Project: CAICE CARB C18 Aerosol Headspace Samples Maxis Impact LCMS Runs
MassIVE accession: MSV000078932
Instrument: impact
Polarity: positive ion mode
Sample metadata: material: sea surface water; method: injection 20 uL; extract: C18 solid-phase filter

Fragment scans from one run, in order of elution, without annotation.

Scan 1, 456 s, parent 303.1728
119.0009:28 121.0148:100 137.0091:62 153.0027:32 154.0118:17 171.0122:17 203.0941:22 212.2347:26 221.1084:24 237.1149:15

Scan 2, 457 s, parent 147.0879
79.9643:4 82.8712:4 92.0504:6 115.1343:4 119.0584:20 130.0082:4 131.0610:36 132.0693:100 133.0741:5 135.1044:4

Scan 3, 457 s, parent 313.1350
77.0989:7 91.0072:8 91.0520:25 92.0579:15 121.0295:15 149.0246:100 150.0312:11 200.9899:7 213.0083:16 223.0074:7

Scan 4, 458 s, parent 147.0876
56.9600:5 88.0138:5 92.0459:5 92.0650:5 119.0613:12 123.9625:5 131.0594:55 131.0858:8 132.0686:100 133.0722:13

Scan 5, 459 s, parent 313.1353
91.0555:46 149.0237:100 150.0273:17 167.0340:13 180.9864:14 200.9860:14 208.9888:17 213.0099:13 216.0123:18 223.0072:28

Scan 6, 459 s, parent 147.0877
56.8969:3 92.0402:3 104.0541:5 107.0439:5 119.0584:12 120.0593:4 131.0610:42 132.0688:100 133.0711:15 147.0914:46

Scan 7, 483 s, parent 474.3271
175.0329:100 221.9888:58 222.0807:70 228.9789:49 233.1077:47 251.0621:48 308.9947:46 312.1241:52 337.9348:61 391.0221:46

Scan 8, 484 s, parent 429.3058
88.9716:35 104.9933:100 153.1385:29 184.9754:33 186.9980:29 234.9969:35 247.9775:28 262.9851:83 350.2992:32 371.2711:37

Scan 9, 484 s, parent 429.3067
104.9911:73 180.9852:38 186.9931:100 211.0087:44 236.9397:34 262.9822:95 264.9866:35 269.0041:36 349.0944:45 411.0833:42

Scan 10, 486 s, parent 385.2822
127.9932:64 146.0852:60 148.0216:66 220.9737:60 222.9629:100 223.9634:53 237.1110:58 248.0933:63 325.3297:64 343.1346:53

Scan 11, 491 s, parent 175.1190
98.9749:6 130.0640:6 131.0592:24 132.0689:100 133.0723:17 145.0788:13 146.0805:7 147.0938:4 159.0950:8 159.1218:4

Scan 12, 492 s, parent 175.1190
98.9712:8 107.0778:5 131.0610:30 132.0686:100 133.0746:6 145.0762:19 158.0965:6 159.0938:8 160.1024:5 161.0967:5

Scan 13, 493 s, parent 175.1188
98.9730:10 118.0543:9 119.0593:13 131.0602:75 132.0680:100 133.0938:11 145.0736:27 146.0848:13 157.0763:9 159.0893:9

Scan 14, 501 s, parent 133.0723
62.9168:9 69.8927:19 92.0504:100 108.0784:18 116.0451:24 131.0601:30

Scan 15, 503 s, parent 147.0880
92.0480:5 93.0658:3 119.0615:9 121.9688:3 131.0614:30 131.9655:3 132.0694:100 132.9267:4 133.0696:9 145.0756:4

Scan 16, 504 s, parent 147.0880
94.9320:4 104.0517:5 118.0542:3 119.0606:8 131.0608:41 132.0683:100 133.0731:8

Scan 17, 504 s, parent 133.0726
92.0479:33 93.0515:10 104.0480:6 118.0523:12 131.0571:11 133.0756:100

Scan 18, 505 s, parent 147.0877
119.0603:10 131.0613:40 131.9673:5 132.0681:100 133.0696:13 147.0908:37

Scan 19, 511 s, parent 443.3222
184.8857:77 186.9990:79 220.9624:100 237.8380:94 255.9862:79 262.9754:96 300.8977:100 357.1569:90 380.0711:85 441.3732:85

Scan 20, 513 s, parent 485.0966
108.0226:43 207.0274:60 223.0275:56 223.0661:61 225.0582:100 226.0758:48 282.0513:57 299.0459:50 353.8146:45 483.3074:48

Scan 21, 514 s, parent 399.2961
184.8947:54 222.0011:60 249.8887:58 297.9762:52 311.2997:53 315.1216:56 319.0165:68 341.3364:48 357.1513:100 359.1547:53

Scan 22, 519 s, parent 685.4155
228.9792:62 293.9949:100 357.1462:63 373.1668:62 382.9604:62 395.7436:57 476.8587:60 496.2805:76 554.3266:62 571.7376:61

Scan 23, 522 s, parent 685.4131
107.1007:89 111.9033:97 189.9418:69 293.9906:84 358.8709:69 414.8787:77 520.9083:90 553.3400:100 598.7966:71 627.2973:71

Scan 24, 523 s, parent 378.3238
104.9910:100 129.9877:92 147.0966:96 180.1235:96 190.9955:80 213.1026:84 322.1133:80 349.1580:78 365.0714:86 372.3222:96

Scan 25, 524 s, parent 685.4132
186.9942:59 247.0923:41 268.9994:71 357.1561:100 383.1431:42 474.9497:45 546.6984:41 562.4653:44 617.8396:49 627.0226:43

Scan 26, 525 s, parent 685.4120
125.1342:40 184.8851:42 228.9879:42 244.9431:47 266.8977:58 357.1480:100 439.1462:55 497.2746:60 521.1505:37 586.7982:35

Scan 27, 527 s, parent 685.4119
186.9997:51 236.9454:51 250.0010:54 269.9564:54 293.9998:61 357.1449:100 473.4330:59 480.9347:56 497.2612:64 603.5383:53

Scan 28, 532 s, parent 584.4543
104.9909:69 113.1367:48 173.0162:42 177.1181:76 178.1081:42 186.9946:82 282.2746:100 304.9663:46 321.9198:40 371.2280:68

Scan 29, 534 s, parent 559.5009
149.0222:100 164.9453:61 184.9748:64 192.1451:72 250.8746:73 283.0090:61 293.9788:66 308.3124:64 314.2027:61 351.9710:62

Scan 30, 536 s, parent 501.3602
58.9841:24 104.9909:24 133.0872:25 147.0933:22 172.9870:34 175.0367:39 186.9969:100 340.9190:26 397.9040:22 499.3389:24
